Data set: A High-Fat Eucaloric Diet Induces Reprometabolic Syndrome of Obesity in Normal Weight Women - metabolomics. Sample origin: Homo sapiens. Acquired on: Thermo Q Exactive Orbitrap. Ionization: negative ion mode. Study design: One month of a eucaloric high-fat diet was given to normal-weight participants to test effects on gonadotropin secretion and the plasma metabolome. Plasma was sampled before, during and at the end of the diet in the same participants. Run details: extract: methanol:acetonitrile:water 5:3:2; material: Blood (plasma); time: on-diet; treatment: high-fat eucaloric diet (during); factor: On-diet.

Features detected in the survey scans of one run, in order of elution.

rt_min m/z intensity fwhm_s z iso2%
0.06 115.002 1.2e4 2 - -
0.12 131.035 1.4e4 10 - -
0.13 118.926 2.5e5 11 - -
0.13 117.931 1.3e4 26 - -
0.20 116.923 5.5e4 5 - -
0.22 83.022 1.4e4 13 - -
0.25 100.998 2.2e5 2 - -
0.26 99.990 3.4e4 3 - -
0.26 80.000 2.1e4 3 - -
0.27 118.003 1.1e4 20 - -
0.33 115.001 1.3e4 8 - -
0.33 108.027 1.3e4 8 - -
0.33 269.983 1.2e4 12 - -
0.33 144.040 1.2e4 9 - -
0.33 122.966 1.2e4 8 - -
0.33 131.035 1.1e4 5 - -
0.38 332.884 1.2e4 12 - -
0.38 158.056 1.2e4 8 - -
0.39 80.000 1.7e4 4 - -
0.39 131.035 1.2e4 3 - -
0.40 135.044 1.1e4 25 - -
0.44 118.926 2.3e5 3 - -
0.44 116.923 5.2e4 9 - -
0.44 116.924 4.7e4 5 - -
0.44 76.969 1.9e5 3 - -
0.46 294.831 1.4e5 1 - -
0.46 214.859 3.6e4 2 - -
0.46 369.983 2.7e5 1 - -
0.47 692.018 4.1e5 1 - -
0.47 380.999 3.9e5 2 - -
0.47 368.985 1.9e5 1 - -
0.47 445.969 9.3e4 1 - -
0.48 259.013 2.9e5 3 - -
0.48 230.982 1.6e5 1 - -
0.48 161.960 1.4e5 2 - -
0.48 317.991 1.3e5 2 - -
0.48 123.543 4.0e5 1 - -
0.48 420.010 1.6e5 1 - -
0.48 522.008 1.4e5 2 - -
0.48 444.971 1.4e5 1 - -
